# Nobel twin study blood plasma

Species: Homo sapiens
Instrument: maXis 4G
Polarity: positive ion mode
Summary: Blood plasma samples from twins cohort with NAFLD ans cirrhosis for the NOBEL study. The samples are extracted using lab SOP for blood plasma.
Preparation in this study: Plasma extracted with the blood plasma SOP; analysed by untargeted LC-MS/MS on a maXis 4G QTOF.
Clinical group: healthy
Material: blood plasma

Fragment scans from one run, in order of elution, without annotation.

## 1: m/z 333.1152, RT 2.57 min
{"peakList": [[333.1193, 100], [275.1045, 32], [273.1237, 29], [315.1375, 24], [298.9986, 18], [268.9735, 17], [314.1342, 17], [271.1597, 16], [147.0338, 16], [296.0683, 14], [172.9919, 13], [244.0558, 13], [215.1107, 12], [224.0839, 12], [254.0865, 12], [328.8799, 12], [331.1999, 12], [217.8741, 12], [290.0992, 12], [317.3077, 12], [167.0929, 11], [244.9815, 11]]}

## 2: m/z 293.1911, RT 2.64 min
{"peakList": [[293.1936, 100], [193.1380, 82], [123.1144, 38], [102.0928, 33], [251.0782, 28], [202.1103, 27], [136.0782, 22], [162.0841, 20], [204.1122, 20], [235.0223, 20], [206.1492, 18], [181.0732, 18], [276.1263, 18], [284.1883, 17], [192.0776, 16], [231.9628, 16], [86.0917, 15], [131.0883, 15], [239.0913, 14], [203.1149, 14], [179.0271, 13], [185.1664, 13]]}

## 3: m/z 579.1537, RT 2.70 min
{"peakList": [[301.0733, 100], [244.9781, 14], [410.9151, 12], [303.0854, 11], [488.2315, 10], [221.8862, 10], [160.0028, 9], [376.0970, 9], [97.0381, 8], [302.0731, 8], [167.0358, 8], [136.0754, 7], [202.9996, 7], [218.0503, 7], [110.0719, 7], [130.0375, 7], [232.9940, 7], [414.8876, 6], [287.1185, 6], [299.0900, 6], [261.0074, 6], [388.2304, 6]]}

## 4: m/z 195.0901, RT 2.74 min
{"peakList": [[195.0874, 100], [135.0452, 35], [138.0656, 30], [155.9788, 13], [98.9631, 9], [129.9566, 8], [88.0183, 8], [177.1239, 8], [92.9497, 8], [134.0292, 8], [141.9701, 7], [109.0786, 6], [189.9809, 4]]}

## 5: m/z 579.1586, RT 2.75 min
{"peakList": [[301.0731, 100], [577.2505, 26], [302.0676, 22], [393.1082, 19], [303.0892, 18], [519.0855, 13], [445.0849, 13], [505.0651, 13], [169.0054, 12], [341.8870, 12], [501.9911, 12], [528.9286, 11], [550.2336, 11], [215.1376, 11], [255.0216, 11], [291.0804, 11], [296.0858, 10], [374.3503, 10], [428.1581, 10], [299.0124, 10], [356.1447, 10], [176.9249, 9]]}

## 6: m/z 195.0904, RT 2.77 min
{"peakList": [[195.0931, 100], [138.0630, 31], [154.9664, 22], [135.0423, 21], [82.9364, 13], [164.9951, 12], [193.0141, 10], [142.0043, 9], [181.1385, 9], [127.0692, 8], [170.9839, 8], [89.0623, 7], [84.9362, 7], [109.1038, 7], [112.9898, 6]]}

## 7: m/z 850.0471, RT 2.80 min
{"peakList": [[808.0047, 100], [850.0527, 39], [83.0217, 34], [675.9834, 33], [809.0173, 29], [185.9480, 25], [216.9578, 19], [381.0150, 17], [437.6919, 17], [468.0453, 17], [831.8929, 16], [337.9712, 15], [628.4671, 15], [695.5278, 15], [243.9388, 14], [543.9620, 14], [129.1057, 14], [452.8454, 14], [451.9405, 13], [564.0479, 13], [144.0655, 13], [139.0169, 12]]}

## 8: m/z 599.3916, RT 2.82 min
{"peakList": [[184.1682, 100], [216.1222, 65], [123.1166, 47], [475.5280, 38], [242.1345, 37], [475.2549, 35], [457.4958, 33], [473.5282, 31], [488.5880, 31], [115.0874, 28], [240.1022, 28], [439.4839, 27], [184.9581, 27], [301.0750, 26], [393.1085, 25], [489.7490, 25], [261.0493, 25], [110.0688, 24], [253.0940, 24], [260.8538, 24], [406.9774, 24], [317.0522, 23]]}

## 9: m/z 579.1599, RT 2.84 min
{"peakList": [[301.0717, 100], [302.0699, 25], [536.9635, 13], [417.9174, 12], [298.1281, 12], [213.0881, 11], [303.1109, 10], [405.2002, 10], [93.0124, 10], [208.8976, 10], [480.9238, 10], [532.2588, 10], [230.8757, 9], [237.1131, 9], [311.1874, 9], [496.0227, 9], [179.0346, 9], [232.0936, 9], [232.9836, 9], [238.1410, 9], [356.9376, 9], [431.9675, 9]]}

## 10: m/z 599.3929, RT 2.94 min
{"peakList": [[599.3962, 100], [102.0929, 84], [123.1145, 32], [128.1068, 26], [386.2860, 24], [385.2702, 20], [549.5595, 20], [166.1611, 16], [531.6165, 16], [296.1305, 15], [264.9540, 14], [429.0815, 14], [275.9709, 13], [456.0996, 13], [561.1354, 13], [561.1844, 13], [201.0454, 12], [442.2480, 12], [453.6577, 12], [86.0945, 12], [230.9062, 12], [360.0266, 12]]}

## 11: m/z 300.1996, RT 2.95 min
{"peakList": [[193.1391, 100], [300.2001, 80], [102.0916, 34], [216.1227, 28], [123.1157, 19], [202.1073, 19], [145.0482, 11], [234.1790, 8], [159.0635, 6], [228.1220, 5], [230.1402, 5], [115.0373, 4], [133.0479, 4], [226.0310, 4], [124.1188, 4], [143.0934, 4], [217.1317, 4], [129.0780, 4], [128.1085, 4], [293.8857, 3], [81.0702, 3], [149.9390, 3]]}

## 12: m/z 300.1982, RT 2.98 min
{"peakList": [[300.1990, 100], [193.1362, 84], [202.1072, 31], [145.0474, 28], [135.0062, 20], [256.0185, 19], [190.9805, 18], [249.1506, 18], [123.1098, 18], [143.0968, 18], [241.1084, 17], [283.9689, 17], [162.0730, 16], [231.0532, 15], [242.1145, 15], [242.9906, 15], [245.9862, 15], [102.0923, 14], [128.9832, 14], [206.2045, 14], [250.1500, 14], [93.0787, 14]]}

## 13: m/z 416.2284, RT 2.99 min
{"peakList": [[416.2256, 100], [202.1068, 26], [123.1170, 20], [355.1575, 17], [178.0524, 16], [297.0553, 15], [326.0442, 14], [188.0030, 14], [84.0769, 13], [145.0018, 13], [216.1006, 12], [133.0853, 12], [219.1368, 11], [322.0688, 11], [141.0202, 11], [220.9348, 11], [253.9981, 11], [174.9666, 10], [362.7789, 10], [185.0523, 10], [209.1348, 10], [217.0915, 10]]}

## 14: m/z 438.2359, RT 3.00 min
{"peakList": [[394.2495, 100], [263.1516, 32], [235.1511, 22], [395.2517, 21], [136.0848, 18], [110.0721, 17], [295.1808, 16], [438.2353, 15], [221.1078, 15], [220.1096, 14], [421.2398, 12], [269.1555, 11], [309.1462, 11], [282.1689, 9], [216.1225, 9], [271.1614, 8], [268.9631, 8], [264.1490, 8], [284.6867, 8], [245.1754, 8], [138.1018, 7], [273.7673, 7]]}

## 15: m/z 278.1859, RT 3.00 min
{"peakList": [[278.1883, 100], [120.0798, 82], [171.1253, 46], [204.0456, 43], [121.0832, 39], [124.0873, 34], [237.1049, 29], [86.0947, 26], [81.0692, 24], [261.1201, 24], [258.1747, 19], [115.0736, 19], [186.0310, 19], [172.1305, 16], [202.1140, 16], [140.9961, 15], [196.0394, 15], [163.1520, 15], [201.0095, 15], [205.0498, 15], [203.0087, 14], [224.0941, 14]]}

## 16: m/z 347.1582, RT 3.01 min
{"peakList": [[347.1616, 100], [273.1225, 48], [315.1372, 39], [227.1178, 30], [255.1076, 25], [183.0928, 17], [256.1000, 14], [214.1106, 12], [231.1122, 10], [245.1264, 9], [305.1397, 9], [204.9765, 9], [345.0456, 9], [172.0770, 9], [274.1173, 9], [188.0298, 9], [261.1261, 9], [289.1590, 8], [173.1088, 8], [269.1259, 8], [194.0788, 7], [288.1385, 7]]}

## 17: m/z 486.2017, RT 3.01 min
{"peakList": [[110.0703, 100], [120.0800, 43], [257.1401, 35], [351.1375, 31], [285.1313, 26], [486.2075, 24], [258.1478, 23], [212.1176, 22], [188.0659, 21], [363.1399, 20], [286.1503, 19], [356.1579, 16], [352.1993, 15], [167.0743, 14], [229.1535, 14], [308.2028, 14], [335.1424, 14], [200.9319, 14], [228.9981, 13], [249.9361, 13], [131.0851, 12], [287.1438, 12]]}

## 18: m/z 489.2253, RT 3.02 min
{"peakList": [[489.2280, 100], [110.0717, 35], [285.1341, 35], [257.1397, 15], [120.0824, 10], [486.2000, 9], [188.0740, 5], [213.1217, 5], [240.1186, 5], [364.0902, 4], [471.2214, 4], [331.0319, 4], [341.1277, 4], [410.9889, 4], [206.0823, 4], [276.9807, 4], [352.1703, 4], [395.0370, 4], [268.1047, 4], [413.0645, 4], [305.0465, 4], [385.8718, 4]]}

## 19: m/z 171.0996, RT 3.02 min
{"peakList": [[171.0980, 100], [115.0433, 23], [146.9991, 21], [111.1194, 20], [124.0757, 19], [127.0749, 16], [150.0176, 16], [134.9206, 15], [84.9581, 14], [84.0817, 14], [130.9629, 13], [111.0606, 13], [128.9868, 10], [97.9910, 9], [132.0219, 5]]}

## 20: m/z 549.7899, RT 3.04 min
{"peakList": [[549.7870, 100], [133.9746, 17], [395.6758, 16], [228.1025, 14], [159.9531, 13], [285.1791, 12], [534.0414, 12], [250.1054, 11], [304.7908, 11], [403.9616, 11], [115.9578, 11], [437.4101, 11], [518.5142, 10], [443.2480, 10], [167.9724, 10], [507.4962, 10], [116.0716, 9], [215.0470, 9], [132.0810, 9], [222.1030, 9], [262.9460, 9], [324.1649, 9]]}

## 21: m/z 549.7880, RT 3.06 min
{"peakList": [[549.7863, 100], [507.4977, 59], [526.9939, 54], [129.0922, 28], [519.4839, 25], [526.0135, 24], [527.9904, 24], [115.9614, 24], [520.7836, 22], [311.1364, 21], [538.5617, 21], [527.5132, 20], [159.0963, 19], [300.9820, 19], [443.5207, 19], [139.0755, 19], [489.9075, 19], [392.0692, 18], [501.7356, 18], [171.0509, 18], [218.0404, 18], [194.0976, 17]]}

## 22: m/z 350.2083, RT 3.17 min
{"peakList": [[350.2101, 100], [202.1098, 34], [143.0909, 30], [234.0447, 26], [216.1232, 26], [243.1450, 25], [99.0406, 24], [130.0472, 23], [290.1198, 19], [202.9532, 18], [123.1168, 18], [282.0148, 17], [229.0772, 17], [156.0670, 16], [202.0794, 16], [238.0975, 15], [302.0171, 15], [115.0383, 15], [156.1036, 15], [171.0115, 15], [233.0006, 15], [289.0859, 15]]}

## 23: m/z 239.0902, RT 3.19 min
{"peakList": [[239.0910, 100], [120.0833, 35], [192.1035, 28], [157.0550, 14], [186.1297, 14], [181.0834, 11], [182.0916, 10], [158.9768, 8], [181.0021, 8], [162.0536, 7], [163.9800, 7], [166.0891, 7], [100.9514, 6], [183.0527, 6], [135.0688, 6], [177.0128, 6], [203.0808, 5]]}

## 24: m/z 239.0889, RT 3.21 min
{"peakList": [[239.0880, 100], [120.0826, 18], [185.9819, 9], [93.0699, 9], [123.0772, 8], [220.0261, 8], [168.9892, 8], [146.0624, 7], [173.0108, 7], [137.0983, 6], [123.0397, 6], [234.9820, 5], [113.9609, 5], [130.0626, 5], [139.0750, 5], [188.0688, 5], [192.1027, 5], [121.0810, 3], [165.0066, 3], [197.1148, 3], [97.9680, 3]]}

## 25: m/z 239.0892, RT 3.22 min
{"peakList": [[239.0875, 100], [120.0811, 19], [159.0870, 12], [163.0790, 12], [166.0825, 12], [169.1850, 11], [138.0935, 10], [161.0647, 10], [150.0588, 9], [222.0697, 9], [97.0672, 9], [209.1199, 8], [87.0430, 8], [176.9808, 8], [212.1681, 8], [118.0871, 7], [180.9859, 7], [191.0730, 7], [192.0985, 5], [201.9731, 4]]}

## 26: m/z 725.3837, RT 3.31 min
{"peakList": [[725.3851, 100], [159.0929, 11], [245.1855, 9], [173.1277, 9], [130.0627, 9], [395.2251, 9], [378.1880, 6], [659.8379, 6], [480.7309, 6], [645.3525, 6], [723.2551, 5], [594.7905, 5], [223.1173, 5], [86.0965, 5], [195.0920, 5], [466.7418, 5], [544.7344, 5], [560.2756, 5], [722.2415, 5], [589.5705, 5], [519.8806, 4], [467.2519, 4]]}

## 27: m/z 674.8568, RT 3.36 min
{"peakList": [[674.8568, 100], [544.3110, 31], [372.2148, 23], [235.1157, 22], [368.1750, 22], [236.1235, 19], [484.5858, 19], [153.9807, 18], [117.9553, 17], [519.8766, 17], [159.0681, 16], [386.1516, 16], [548.5636, 16], [87.0997, 15], [159.0878, 15], [406.2726, 15], [581.1134, 15], [201.9829, 15], [505.0236, 15], [670.3654, 15], [430.7244, 15], [288.9834, 14]]}

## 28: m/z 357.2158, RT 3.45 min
{"peakList": [[250.1570, 100], [123.1172, 25], [208.9652, 21], [357.2187, 16], [216.1169, 15], [280.0157, 15], [143.0960, 13], [279.1071, 12], [222.0935, 11], [258.0652, 11], [245.1570, 11], [159.0639, 10], [216.0475, 10], [182.9516, 10], [203.1141, 10], [256.0166, 10], [256.8406, 10], [286.1717, 10], [355.4221, 10], [163.0049, 9], [249.0492, 9], [150.9727, 9]]}

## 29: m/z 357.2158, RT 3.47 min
{"peakList": [[357.2115, 100], [250.1544, 66], [216.1232, 43], [143.0937, 41], [202.1069, 35], [123.1142, 27], [225.9917, 25], [130.8935, 24], [272.9946, 24], [243.1413, 23], [298.2043, 22], [260.1461, 21], [290.2229, 21], [193.1331, 20], [84.0793, 18], [235.0267, 18], [162.0566, 18], [197.1140, 17], [99.0465, 17], [335.0923, 17], [121.1001, 16], [284.0127, 16]]}

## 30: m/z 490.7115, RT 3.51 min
{"peakList": [[490.7115, 100], [110.0698, 15], [404.4453, 7], [327.8142, 7], [282.0210, 6], [170.0851, 6], [337.0804, 6], [130.0662, 6], [97.0642, 6], [373.1402, 6], [473.1821, 6], [327.9497, 5], [450.2889, 5], [144.0838, 5], [166.0297, 5], [307.1286, 5], [123.1176, 5], [239.1175, 5], [311.1183, 5], [330.1298, 5], [341.0993, 5], [252.1129, 5]]}

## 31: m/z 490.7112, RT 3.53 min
{"peakList": [[490.7120, 100], [434.1626, 9], [130.0650, 6], [309.1128, 5], [173.0663, 5], [363.1242, 4], [468.2184, 4], [158.0840, 4], [369.1292, 4], [325.0782, 4], [354.0779, 4], [128.0714, 4], [346.1208, 4], [404.9416, 4], [268.0527, 3], [313.0839, 3], [358.1617, 3], [347.1226, 3], [437.1462, 3], [169.0691, 3], [307.0685, 3], [313.1981, 3]]}

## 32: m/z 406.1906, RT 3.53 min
{"peakList": [[287.1973, 100], [128.1064, 44], [86.0958, 39], [323.1865, 21], [389.2214, 16], [213.1140, 12], [198.9559, 12], [321.2103, 12], [188.0692, 11], [202.9765, 11], [326.1006, 11], [127.0368, 11], [129.1107, 11], [186.0920, 11], [380.9926, 11], [129.9061, 10], [371.2108, 10], [330.1328, 10], [188.0905, 9], [126.0684, 9], [142.1230, 9], [171.0269, 8]]}

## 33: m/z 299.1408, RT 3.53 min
{"peakList": [[299.1392, 100], [271.1469, 16], [182.0839, 16], [111.0448, 14], [226.0749, 12], [199.0441, 11], [207.0929, 11], [202.1077, 10], [259.0869, 10], [284.0499, 10], [200.1039, 9], [184.1272, 9], [210.0901, 9], [135.0781, 9], [95.0790, 9], [169.0529, 9], [196.1147, 9], [253.1325, 9], [184.0907, 8], [249.0042, 8], [122.0969, 8], [136.9269, 8]]}

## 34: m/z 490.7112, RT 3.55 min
{"peakList": [[490.7122, 100], [110.0702, 27], [434.1722, 24], [275.9799, 17], [354.0491, 16], [347.2863, 16], [371.0794, 16], [303.1044, 14], [360.1461, 14], [419.1085, 13], [450.1754, 13], [198.0525, 13], [467.5251, 13], [189.0487, 12], [355.1370, 12], [435.6795, 12], [130.0689, 12], [203.0742, 12], [409.0331, 12], [215.0728, 12], [250.1417, 12], [263.1066, 12]]}

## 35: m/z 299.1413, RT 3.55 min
{"peakList": [[299.1389, 100], [240.1241, 10], [239.1134, 9], [210.0864, 8], [151.9886, 8], [255.1141, 8], [159.9706, 7], [200.9927, 7], [297.1646, 7], [99.0427, 7], [137.0198, 6], [140.0662, 6], [166.0683, 6], [97.0659, 6], [135.0651, 6], [165.0519, 6], [167.0434, 6], [230.9922, 6], [295.0714, 6], [223.1132, 6], [150.0725, 6], [172.0811, 6]]}

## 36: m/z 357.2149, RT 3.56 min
{"peakList": [[250.1540, 100], [123.1161, 61], [202.1094, 42], [216.1251, 42], [357.2197, 36], [143.0941, 27], [145.0501, 26], [324.2161, 16], [217.1266, 14], [159.0637, 13], [121.0345, 10], [239.9505, 10], [249.0121, 9], [327.2245, 9], [84.0463, 8], [99.0478, 8], [164.0780, 8], [123.0956, 7], [217.1063, 7], [141.8839, 7], [234.8892, 7], [256.1165, 7]]}

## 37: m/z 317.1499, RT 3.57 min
{"peakList": [[317.1472, 100], [130.0645, 39], [229.0957, 38], [244.1183, 35], [299.1417, 29], [254.1196, 28], [240.1243, 27], [283.1042, 27], [126.0301, 24], [288.1346, 23], [300.1442, 21], [144.9640, 21], [278.0268, 19], [282.0899, 19], [124.0788, 18], [186.0825, 18], [257.0936, 18], [261.0251, 18], [200.0456, 17], [104.1109, 17], [225.0600, 17], [275.2516, 17]]}

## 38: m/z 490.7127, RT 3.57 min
{"peakList": [[490.7114, 100], [382.6844, 26], [396.1086, 24], [176.0590, 22], [477.2883, 22], [310.0632, 22], [403.1436, 22], [448.3192, 22], [474.6982, 21], [482.2018, 21], [297.1781, 19], [277.1099, 18], [388.9139, 18], [294.1362, 17], [253.0666, 17], [325.0760, 17], [327.0676, 17], [348.0899, 17], [297.1380, 16], [300.1248, 16], [386.2256, 16], [432.0993, 16]]}

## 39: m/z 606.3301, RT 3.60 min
{"peakList": [[606.3305, 100], [159.0929, 10], [484.2442, 9], [86.0952, 9], [531.7830, 7], [540.7793, 7], [407.2548, 6], [225.1692, 6], [130.0649, 5], [324.1519, 5], [484.7415, 5], [475.7371, 5], [541.2815, 4], [361.6898, 4], [245.1850, 4], [597.3238, 3], [532.2809, 3], [475.2270, 3], [532.7849, 3], [271.1854, 3], [228.0993, 3], [184.0749, 3]]}

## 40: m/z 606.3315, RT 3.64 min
{"peakList": [[606.3245, 100], [484.2418, 38], [159.0938, 29], [407.2496, 29], [86.0964, 27], [160.0966, 23], [408.2547, 22], [239.0523, 21], [585.6954, 20], [157.1114, 19], [514.0226, 19], [482.1078, 19], [148.1148, 18], [112.0857, 18], [413.6749, 18], [532.2948, 17], [377.0438, 16], [438.1627, 16], [528.1780, 16], [143.1222, 16], [215.0401, 16], [396.7061, 16]]}

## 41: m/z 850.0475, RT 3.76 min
{"peakList": [[808.0037, 100], [809.0172, 24], [515.4902, 14], [366.0038, 13], [239.1095, 12], [846.7583, 12], [188.9956, 11], [362.1393, 11], [138.1288, 11], [161.1299, 11], [695.7157, 11], [120.0797, 10], [589.0270, 10], [622.0801, 10], [271.0534, 10], [361.1409, 10], [660.8406, 10], [288.0161, 10], [356.8858, 10], [807.7837, 10], [157.0958, 10], [414.9396, 10]]}

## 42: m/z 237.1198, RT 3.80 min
{"peakList": [[191.1206, 100], [192.1176, 43], [152.0473, 40], [164.9856, 39], [150.0862, 32], [193.0069, 32], [168.9782, 31], [186.9272, 31], [136.0087, 28], [84.9515, 27], [151.0198, 26], [162.0175, 26], [191.0970, 26], [193.0975, 26], [143.0824, 25], [163.1262, 25], [122.1071, 25], [88.9507, 24], [112.9907, 22], [220.0670, 22], [137.9648, 21], [171.9963, 15]]}

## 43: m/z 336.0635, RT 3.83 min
{"peakList": [[286.0270, 100], [336.0661, 52], [258.0328, 49], [288.0251, 23], [318.0537, 15], [260.0309, 13], [230.0376, 11], [287.0294, 10], [259.0369, 8], [167.0721, 6], [232.0354, 6], [319.0634, 5], [231.0441, 5], [228.0161, 4], [229.0261, 3], [261.0274, 3], [210.9702, 3], [130.0536, 3], [231.0213, 2], [123.1157, 2], [320.0509, 2], [129.0728, 2]]}

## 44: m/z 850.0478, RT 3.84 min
{"peakList": [[808.0070, 100], [850.0481, 17], [809.0174, 17], [377.0154, 16], [531.9480, 13], [793.9001, 12], [255.1061, 11], [461.1384, 11], [155.9812, 11], [463.0318, 11], [675.9734, 11], [302.9321, 10], [593.0305, 10], [747.3730, 9], [410.1780, 9], [423.0342, 9], [817.6139, 9], [181.0028, 9], [340.9334, 9], [176.1178, 9], [267.1237, 9], [369.1849, 9]]}

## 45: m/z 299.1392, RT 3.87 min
{"peakList": [[299.1406, 100], [225.1028, 12], [182.0810, 12], [240.1252, 11], [271.1472, 11], [197.1093, 8], [195.0829, 7], [221.0814, 7], [200.0457, 7], [239.1185, 7], [257.1354, 7], [212.0972, 7], [159.0465, 6], [226.1133, 6], [283.0010, 6], [160.0764, 6], [200.1176, 5], [241.0679, 5], [118.0763, 5], [199.0825, 5], [153.0912, 5], [231.1330, 5]]}

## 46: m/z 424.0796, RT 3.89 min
{"peakList": [[424.0827, 100], [302.0209, 68], [258.0289, 17], [304.0210, 17], [320.0318, 15], [422.1857, 14], [303.0232, 12], [228.0205, 12], [331.0703, 12], [299.1400, 11], [177.0562, 9], [400.9602, 9], [260.0229, 9], [274.0233, 9], [274.1108, 9], [86.0974, 9], [272.9637, 9], [311.1655, 9], [74.9737, 8], [101.0251, 8], [251.1152, 8], [290.0235, 8]]}

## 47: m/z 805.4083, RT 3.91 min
{"peakList": [[805.4080, 100], [159.0892, 55], [316.1350, 43], [225.0972, 27], [341.1828, 23], [431.8694, 22], [802.3799, 18], [245.1837, 16], [474.0661, 16], [704.9499, 16], [314.1973, 15], [131.0823, 15], [229.1003, 15], [313.8007, 15], [317.1317, 15], [448.9309, 15], [543.2338, 15], [642.8660, 15], [658.5936, 15], [184.0889, 14], [512.9096, 14], [580.8221, 14]]}

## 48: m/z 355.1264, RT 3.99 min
{"peakList": [[355.1305, 100], [323.0998, 65], [353.1882, 19], [297.1161, 16], [303.0821, 10], [247.0742, 9], [276.1045, 9], [341.0411, 9], [322.2876, 8], [326.0676, 8], [196.1648, 8], [257.2298, 8], [141.0928, 8], [237.1508, 8], [134.9586, 7], [203.0363, 7], [263.1203, 7], [325.0912, 7], [163.0838, 6], [318.9223, 6], [312.1593, 6], [169.0750, 6]]}

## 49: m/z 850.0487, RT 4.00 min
{"peakList": [[807.9995, 100], [431.9476, 30], [333.1311, 22], [566.9385, 22], [809.0101, 21], [557.1441, 19], [612.8889, 19], [850.0466, 19], [694.4675, 17], [572.9186, 16], [182.9751, 15], [451.9594, 14], [543.9666, 14], [339.9371, 14], [346.9032, 14], [232.9324, 13], [299.1417, 13], [580.8444, 13], [600.0124, 13], [442.2267, 13], [696.0204, 13], [643.0302, 13]]}

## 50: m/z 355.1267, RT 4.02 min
{"peakList": [[355.1302, 100], [323.1033, 99], [324.1096, 13], [353.1981, 13], [323.3440, 11], [333.1285, 11], [148.0911, 10], [351.6776, 9], [121.0640, 8], [126.0576, 8], [178.0853, 8], [200.1545, 8], [249.0609, 8], [263.0013, 8], [155.9549, 8], [158.9402, 8], [217.0860, 8], [325.0948, 8], [267.0104, 7], [310.1212, 7], [328.1759, 7], [204.9725, 7]]}

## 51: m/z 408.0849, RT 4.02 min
{"peakList": [[408.0898, 100], [286.0276, 94], [304.0371, 64], [258.0323, 49], [230.0360, 34], [288.0231, 30], [260.0313, 25], [306.0398, 20], [362.0444, 18], [259.0352, 16], [334.0648, 15], [332.0645, 15], [287.0329, 12], [232.0329, 11], [214.9805, 11], [362.0099, 10], [261.0199, 9], [243.0742, 9], [309.1722, 9], [200.1354, 8], [178.9696, 8], [386.9019, 8]]}

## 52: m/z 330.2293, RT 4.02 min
{"peakList": [[255.1142, 100], [301.1220, 81], [227.1176, 32], [283.1077, 29], [199.1206, 16], [240.0918, 16], [182.0948, 12], [212.0949, 11], [120.0441, 11], [210.0927, 10], [330.2304, 10], [199.0837, 9], [241.0961, 9], [227.0837, 9], [197.1086, 7], [228.0930, 7], [213.1046, 6], [85.0927, 5], [184.1103, 5], [230.0845, 5], [315.0978, 5], [154.0614, 5]]}

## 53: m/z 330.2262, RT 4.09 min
{"peakList": [[283.1094, 100], [301.1173, 99], [241.0957, 84], [226.0753, 28], [240.0909, 18], [213.1045, 14], [255.1126, 12], [225.0662, 11], [229.0956, 10], [198.0815, 9], [212.0927, 9], [210.0968, 7], [197.0724, 7], [242.1020, 5], [227.0810, 5], [199.1199, 5], [284.1115, 5], [211.0872, 5], [183.0962, 4], [184.0977, 4], [227.1196, 4], [170.0804, 4]]}

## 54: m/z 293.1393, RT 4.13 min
{"peakList": [[293.1353, 100], [225.1015, 42], [227.1207, 39], [286.1333, 39], [182.0922, 32], [285.1236, 30], [287.1400, 30], [204.1095, 28], [199.1230, 25], [270.1292, 23], [279.1432, 23], [241.1318, 23], [269.1291, 22], [211.0865, 20], [283.1225, 20], [172.0738, 18], [183.0928, 16], [210.1271, 16], [257.1278, 16], [81.0711, 15], [132.0799, 15], [240.1255, 14]]}

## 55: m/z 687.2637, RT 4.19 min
{"peakList": [[355.1249, 100], [323.1010, 42], [324.1030, 25], [279.1155, 16], [331.0964, 14], [356.1230, 14], [303.1192, 12], [313.0851, 10], [353.1816, 9], [439.1572, 9], [121.0660, 9], [151.0563, 9], [301.1190, 9], [652.2787, 9], [574.5382, 9], [374.1311, 8], [601.1841, 8], [658.0870, 8], [522.0417, 8], [597.2548, 8], [377.0780, 8], [197.0853, 7]]}

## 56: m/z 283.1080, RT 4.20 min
{"peakList": [[283.1089, 100], [255.1147, 47], [223.0927, 37], [241.1014, 33], [227.0863, 26], [264.0553, 26], [184.0758, 20], [167.0976, 19], [169.0899, 17], [155.1223, 17], [156.8974, 16], [187.0912, 14], [281.1812, 14], [194.0842, 14], [227.1236, 14], [85.0284, 13], [99.1088, 13], [240.0866, 13], [266.0475, 13], [272.1225, 13], [165.0570, 13], [201.1862, 13]]}

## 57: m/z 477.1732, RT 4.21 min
{"peakList": [[477.1744, 100], [175.0810, 19], [301.0546, 13], [345.0699, 13], [382.0784, 13], [305.2186, 12], [382.9863, 12], [86.0910, 12], [197.1072, 10], [343.1390, 10], [291.1206, 9], [304.9943, 9], [181.0498, 9], [451.2154, 9], [452.2204, 9], [172.9388, 8], [302.9701, 8], [333.0241, 8], [344.1147, 8], [158.9036, 8], [212.0946, 8], [335.9701, 8]]}

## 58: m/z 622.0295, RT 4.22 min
{"peakList": [[622.0292, 100], [540.0081, 13], [558.0209, 6], [477.9900, 4], [475.9918, 4], [267.9435, 4], [243.9445, 4], [269.9337, 3], [331.9525, 3], [227.9249, 3], [373.9582, 3], [245.9353, 2], [415.9746, 2], [287.9474, 2], [541.0073, 2], [413.9771, 2], [393.9778, 2], [311.9466, 2], [455.9861, 2], [228.9116, 2], [274.9257, 2], [349.9622, 2]]}

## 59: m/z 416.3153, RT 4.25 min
{"peakList": [[299.1417, 100], [416.3172, 84], [300.1397, 21], [271.1360, 12], [238.1179, 5], [209.0766, 5], [260.2437, 5], [239.1163, 5], [284.1135, 4], [393.0528, 4], [279.1101, 4], [330.1568, 4], [226.9347, 4], [275.9509, 3], [170.0988, 3], [212.1306, 3], [213.1377, 3], [270.0455, 3], [159.0511, 3], [137.0423, 3], [110.9965, 3], [280.1134, 3]]}

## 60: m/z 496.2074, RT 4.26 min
{"peakList": [[496.2094, 100], [450.2025, 37], [215.1183, 28], [478.1889, 24], [451.2005, 24], [293.1376, 22], [478.2282, 21], [158.8840, 21], [158.9308, 21], [199.0867, 21], [369.2112, 21], [318.0833, 19], [389.1964, 19], [312.9734, 18], [328.1567, 18], [225.0948, 18], [324.8265, 18], [206.9881, 17], [432.0563, 16], [160.9889, 16], [174.0926, 16], [370.0576, 16]]}
